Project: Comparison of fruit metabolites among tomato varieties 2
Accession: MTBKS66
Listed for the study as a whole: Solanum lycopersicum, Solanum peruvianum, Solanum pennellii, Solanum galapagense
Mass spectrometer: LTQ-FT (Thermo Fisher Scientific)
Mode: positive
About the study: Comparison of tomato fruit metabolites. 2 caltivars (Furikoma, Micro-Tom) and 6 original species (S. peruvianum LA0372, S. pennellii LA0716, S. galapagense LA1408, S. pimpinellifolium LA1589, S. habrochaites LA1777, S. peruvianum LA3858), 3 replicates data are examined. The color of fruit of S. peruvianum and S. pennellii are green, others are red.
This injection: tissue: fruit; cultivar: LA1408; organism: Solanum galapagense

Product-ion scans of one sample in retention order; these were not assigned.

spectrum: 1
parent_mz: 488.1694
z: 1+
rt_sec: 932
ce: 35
MZ: [308.0963, 181.0805, 179.1445]
intensity: [100.0, 6.2, 6.2]

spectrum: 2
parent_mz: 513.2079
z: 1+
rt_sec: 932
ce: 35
MZ: [265.1335, 177.0762, 248.2706, 469.2103, 496.2653, 427.1822, 495.3798]
intensity: [100.0, 36.7, 26.3, 18.5, 12.8, 6.0, 3.5]

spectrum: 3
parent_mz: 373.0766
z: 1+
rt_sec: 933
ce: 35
MZ: [355.0168, 163.0575, 350.7082, 336.1920, 309.2395, 364.6847, 286.2213, 357.3212, 342.2166, 351.3167, 356.1736, 136.1757, 184.8915, 228.0732, 226.0029, 317.0338, 264.2819, 315.1412, 293.3213, 327.2485, 199.1980, 229.1046, 181.0891, 291.7215, 130.1250, 210.9973, 329.3033, 352.0995, 288.3005, 137.0700, 310.3352]
intensity: [100.0, 71.0, 70.5, 35.8, 34.4, 29.7, 26.2, 16.2, 15.2, 15.0, 14.5, 13.4, 13.3, 12.6, 10.9, 10.2, 10.2, 9.9, 8.9, 8.7, 8.1, 6.3, 6.0, 5.2, 4.9, 4.7, 4.6, 4.5, 3.6, 3.3, 3.0]

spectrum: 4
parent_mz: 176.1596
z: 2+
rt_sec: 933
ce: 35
MZ: [167.6690, 203.3161, 149.1212]
intensity: [100.0, 19.2, 7.6]

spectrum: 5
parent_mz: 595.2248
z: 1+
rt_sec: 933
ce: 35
MZ: [434.2766, 383.3956, 577.3676, 576.4091, 397.2439, 538.6055, 578.1510, 367.1719, 417.2018, 549.0314, 326.2444, 550.8495, 415.3060, 422.0084, 579.1495, 432.9695, 304.1789, 195.0615, 363.2585, 559.6310, 522.3784, 551.8413, 586.8523, 448.2452, 583.1907, 236.2031, 400.2253, 396.2861, 521.1635, 399.2005, 270.2314, 324.6908, 526.0117, 255.3009, 585.8436, 181.1176]
intensity: [100.0, 85.1, 75.7, 46.3, 34.6, 29.1, 28.4, 28.2, 25.1, 18.5, 16.1, 14.1, 13.1, 13.0, 12.5, 11.9, 11.3, 10.7, 10.4, 9.8, 9.7, 9.5, 9.2, 9.1, 9.0, 9.0, 8.4, 8.4, 8.3, 8.2, 8.0, 7.9, 7.5, 7.3, 7.1, 6.9]

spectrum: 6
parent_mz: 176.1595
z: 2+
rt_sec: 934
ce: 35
MZ: [167.6788, 203.2105, 149.1721]
intensity: [100.0, 21.2, 7.8]

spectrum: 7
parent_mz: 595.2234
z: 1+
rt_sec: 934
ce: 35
MZ: [434.1969, 383.2272, 577.2934, 195.1360, 559.2930, 585.8000, 363.1382, 541.3847, 563.2720, 238.2165, 237.1572, 367.4043, 546.2517, 422.0715, 521.2918, 351.1309, 347.3165, 510.5612, 374.2845, 326.3380, 566.5018, 325.1479, 532.9716, 399.3295, 576.2161, 475.2047, 302.1678, 397.3956, 538.3984, 354.2687, 415.2795, 481.3748, 417.3781, 557.8484, 174.0410, 523.3828]
intensity: [100.0, 62.6, 50.0, 32.6, 28.1, 25.6, 22.4, 18.5, 17.1, 14.9, 14.2, 13.7, 13.5, 12.3, 11.5, 10.2, 9.3, 8.8, 8.6, 8.5, 8.4, 7.7, 7.0, 7.0, 7.0, 6.9, 6.6, 6.3, 5.9, 5.4, 5.1, 4.9, 4.6, 4.4, 4.3, 4.2]

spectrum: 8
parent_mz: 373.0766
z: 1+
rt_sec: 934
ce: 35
MZ: [355.2300, 163.0820, 274.9693, 356.1903, 364.7950, 351.9306, 325.6910, 354.4315, 337.0424, 309.2244, 163.9814, 329.2633, 296.1727, 184.0562, 327.1177, 263.1042, 161.1225, 157.0972, 177.0874, 361.9829, 209.9353, 358.2608, 207.2490, 323.9972, 282.7729, 345.3645, 234.9586, 328.3056, 268.1674, 188.1103, 292.2535, 283.8959, 342.3745, 277.1620, 211.2307, 143.0485]
intensity: [100.0, 96.4, 72.9, 58.5, 43.2, 42.1, 40.9, 37.5, 36.2, 35.1, 32.1, 28.5, 26.4, 21.8, 20.7, 19.3, 19.1, 16.2, 16.0, 15.6, 15.4, 15.0, 14.9, 14.6, 14.0, 13.6, 13.6, 12.9, 12.9, 12.6, 12.1, 11.6, 11.6, 11.2, 10.2, 9.6]

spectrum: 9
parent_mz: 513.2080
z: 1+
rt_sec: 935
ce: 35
MZ: [265.1410, 177.1401, 248.1799, 496.1525, 469.2327, 427.1378, 495.4070]
intensity: [100.0, 41.0, 22.6, 15.3, 13.3, 4.1, 3.8]

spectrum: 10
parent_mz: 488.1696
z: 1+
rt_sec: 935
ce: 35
MZ: [308.1911, 179.1467, 181.0581, 358.9542]
intensity: [100.0, 6.9, 5.4, 3.5]

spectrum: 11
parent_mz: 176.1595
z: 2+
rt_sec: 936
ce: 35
MZ: [167.6262, 203.1925, 149.0388]
intensity: [100.0, 20.2, 8.3]

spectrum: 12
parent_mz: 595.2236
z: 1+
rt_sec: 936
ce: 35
MZ: [434.3262, 397.3518, 383.2738, 367.2664, 577.3131, 417.4516, 415.0563, 363.1641, 557.2569, 505.0180, 583.1395, 502.4319, 174.1278, 433.4039, 365.7508, 572.9313, 195.0871, 236.2586, 322.3488, 550.0681, 336.1908, 558.2483, 539.5069, 586.5478, 466.0714, 278.2809, 390.6731, 400.4142, 407.4766, 501.7078, 343.0843, 350.1794, 200.0595, 551.7285, 323.1281, 563.7581]
intensity: [100.0, 55.5, 53.1, 50.7, 36.1, 32.1, 30.1, 27.5, 22.1, 17.7, 15.9, 15.3, 13.4, 13.2, 12.2, 11.5, 10.4, 9.9, 9.8, 9.7, 9.1, 9.1, 9.1, 8.6, 8.5, 8.4, 8.2, 8.1, 7.5, 7.3, 7.2, 6.7, 6.6, 6.0, 6.0, 5.9]

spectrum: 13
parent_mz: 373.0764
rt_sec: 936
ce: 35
MZ: [242.2850, 309.1926, 355.2636, 163.0712, 275.0552, 329.3119, 266.2906, 326.7569, 260.1612, 236.9016, 179.0040, 275.7814, 283.3491, 175.0686, 334.7011, 341.1084, 265.0439, 273.0146, 227.2311, 226.2184, 305.3256, 358.2508]
intensity: [100.0, 91.2, 87.7, 77.4, 71.6, 64.8, 62.2, 43.2, 34.6, 28.4, 24.5, 24.0, 22.4, 21.6, 18.3, 17.6, 16.1, 14.5, 12.3, 11.6, 11.4, 7.3]

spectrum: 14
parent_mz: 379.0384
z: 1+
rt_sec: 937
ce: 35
MZ: [310.9945, 309.9808]
intensity: [100.0, 30.9]

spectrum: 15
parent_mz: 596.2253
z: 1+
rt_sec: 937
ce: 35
MZ: [578.2958, 384.2803, 242.0538, 558.1935, 434.2734, 368.4395, 403.8025, 565.8705, 278.0030, 458.0995, 330.3326, 540.2129, 435.1896, 398.2583, 445.1715, 336.2552, 573.1877, 524.2913, 318.2956, 522.7545, 329.0806, 509.4883, 520.2427, 426.4211, 474.0742, 503.1799, 233.1860, 574.3311, 470.4587, 400.9142, 397.2654, 564.3857, 395.0381, 506.7437, 335.1817, 446.4061]
intensity: [100.0, 43.0, 39.8, 39.5, 38.6, 24.7, 23.9, 23.7, 23.2, 22.8, 20.6, 19.1, 17.3, 16.6, 15.6, 15.5, 15.4, 14.9, 12.8, 11.9, 11.1, 10.0, 10.0, 9.6, 8.7, 8.3, 8.0, 7.9, 7.8, 7.5, 7.4, 7.0, 6.8, 6.7, 6.5, 6.1]

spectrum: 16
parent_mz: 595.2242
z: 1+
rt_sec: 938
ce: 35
MZ: [434.2430, 383.3175, 397.2607, 577.3979, 367.3391, 422.3223, 433.2678, 363.0321, 578.5242, 368.1429, 384.7743, 415.3565, 565.8683, 538.8541, 195.0986, 365.0434, 449.2398, 546.0507, 475.0751, 390.3192, 518.0463, 379.1484, 497.2560, 238.2329, 271.2720, 435.2582, 560.7495, 559.4329, 417.2558, 404.4643, 448.0253, 523.7847, 366.4539, 249.2807, 469.8674, 323.3242]
intensity: [100.0, 42.3, 37.6, 33.9, 23.9, 22.9, 21.2, 20.6, 17.9, 11.5, 10.9, 10.6, 9.9, 9.9, 9.9, 8.7, 7.9, 7.9, 7.2, 7.0, 6.9, 6.7, 5.9, 5.9, 5.8, 5.7, 5.6, 5.6, 5.4, 5.4, 5.2, 5.2, 5.1, 5.1, 4.9, 4.9]

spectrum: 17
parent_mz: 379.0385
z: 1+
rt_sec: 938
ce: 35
MZ: [310.9548, 309.9319]
intensity: [100.0, 31.4]

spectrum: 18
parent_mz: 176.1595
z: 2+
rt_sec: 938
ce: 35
MZ: [167.6643, 203.2184, 149.0718]
intensity: [100.0, 21.1, 7.8]

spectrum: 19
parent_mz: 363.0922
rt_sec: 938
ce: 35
MZ: [327.0030, 115.0213, 231.0353, 345.0594, 213.0715, 127.0928, 353.7206, 248.9711, 109.1236]
intensity: [100.0, 82.4, 68.6, 26.0, 21.0, 20.1, 7.2, 7.1, 4.1]

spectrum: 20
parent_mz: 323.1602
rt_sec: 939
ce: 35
MZ: [161.1822, 130.0695, 277.1881, 185.1398]
intensity: [100.0, 16.7, 12.2, 3.9]

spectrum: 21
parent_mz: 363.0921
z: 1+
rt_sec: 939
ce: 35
MZ: [326.9756, 115.0279, 230.9293, 345.0000, 127.0954, 212.9432, 249.0583, 109.1324, 344.3378, 105.1417, 215.0570, 261.0241]
intensity: [100.0, 73.7, 60.3, 32.6, 16.7, 14.7, 7.2, 4.3, 4.3, 3.5, 3.2, 3.2]

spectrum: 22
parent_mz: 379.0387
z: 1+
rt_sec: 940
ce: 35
MZ: [310.9586, 309.9458]
intensity: [100.0, 31.9]

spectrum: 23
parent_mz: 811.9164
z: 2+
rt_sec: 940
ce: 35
MZ: [737.4609, 680.9308, 736.6647, 788.9562, 680.1768, 723.2377, 666.8237, 1166.4453, 794.0670, 1165.4495, 1223.5454, 1067.3591, 1066.4163, 1222.6172, 802.6407, 1164.4825, 728.9302, 728.2629, 724.1512]
intensity: [100.0, 43.2, 29.1, 26.0, 22.0, 17.7, 16.3, 15.4, 12.0, 12.0, 6.5, 6.2, 5.1, 5.0, 4.7, 4.2, 4.1, 4.0, 3.2]

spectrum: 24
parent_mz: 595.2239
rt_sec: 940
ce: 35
MZ: [434.2144, 383.1047, 506.1034, 397.1304, 422.1766, 351.3379, 586.5990, 563.4597, 367.1802, 415.0735, 557.1566, 464.2884, 577.4719, 579.5281, 458.2524, 213.1609, 293.1391, 328.9120, 497.1454, 502.9139, 368.2383, 433.1616, 503.5699, 354.2847, 432.3119, 390.2430, 337.2879, 457.1508, 480.5167, 497.8593, 532.6270, 572.2682, 344.6990, 441.2377, 272.8407, 522.3499]
intensity: [100.0, 48.1, 38.4, 36.5, 22.2, 14.3, 12.1, 11.6, 11.1, 11.1, 10.9, 10.8, 10.3, 8.7, 7.7, 7.2, 6.9, 6.6, 6.5, 6.4, 6.3, 6.2, 6.2, 6.1, 5.9, 5.8, 5.8, 5.3, 5.3, 5.1, 5.0, 4.9, 4.9, 4.8, 4.8, 4.6]

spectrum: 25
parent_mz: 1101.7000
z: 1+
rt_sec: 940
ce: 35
MZ: [666.1562, 665.2297, 1084.5594, 648.3783, 1044.4797, 647.3719, 486.2769, 485.2706, 892.3453, 608.3481, 893.3945, 607.3198, 487.3180, 746.3799, 971.6145, 632.3691, 599.4386, 989.6561, 745.4586, 859.4008, 988.6853, 504.2251, 834.3358, 860.3770, 505.1657]
intensity: [100.0, 63.3, 58.9, 30.3, 24.3, 19.1, 18.9, 11.5, 10.9, 10.7, 9.0, 8.9, 8.5, 5.0, 4.8, 4.5, 4.4, 4.3, 3.8, 3.7, 3.6, 3.5, 3.1, 3.1, 3.1]

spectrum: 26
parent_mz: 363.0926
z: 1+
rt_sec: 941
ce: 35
MZ: [326.9717, 115.0654, 230.9443, 344.9659, 213.0045, 127.1139, 109.0859, 248.9872, 144.9909]
intensity: [100.0, 87.9, 84.0, 36.9, 19.7, 19.3, 5.9, 5.6, 4.2]

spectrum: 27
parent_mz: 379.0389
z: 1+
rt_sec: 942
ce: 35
MZ: [310.9659, 310.0497]
intensity: [100.0, 37.4]

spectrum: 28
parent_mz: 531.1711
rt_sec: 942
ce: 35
MZ: [177.0796, 339.0862, 320.9796, 369.0358, 293.2748, 513.1879, 338.2761, 264.1238, 512.0896]
intensity: [100.0, 33.6, 11.2, 8.6, 8.3, 6.7, 6.2, 5.0, 4.0]

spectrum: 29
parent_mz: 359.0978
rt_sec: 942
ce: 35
MZ: [340.9604, 312.9560, 350.4235, 337.3053, 220.2552, 268.9646, 163.0617, 261.2815, 278.1036, 296.3282, 344.1053, 314.9837, 122.1529, 270.0306, 284.0738, 330.9076, 290.0369, 313.8878, 301.8112, 232.1924, 326.7936, 310.3156, 218.0491, 194.9675, 341.8690, 171.9526]
intensity: [100.0, 22.2, 17.1, 16.9, 10.4, 9.9, 9.8, 6.3, 5.5, 4.8, 4.7, 4.6, 4.3, 4.3, 4.2, 3.9, 3.8, 3.8, 3.8, 3.6, 3.5, 3.4, 3.1, 3.1, 3.1, 3.1]

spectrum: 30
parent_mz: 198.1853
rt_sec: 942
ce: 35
MZ: [83.0637, 81.1059, 121.1367, 100.1215, 111.1317, 125.1324, 180.2040, 135.1656, 86.0933, 142.0879, 123.0938, 152.1002, 182.9693, 154.0021, 177.1597]
intensity: [100.0, 51.7, 50.6, 30.8, 29.4, 28.1, 27.4, 18.0, 13.9, 8.9, 4.9, 4.7, 4.0, 3.9, 3.6]
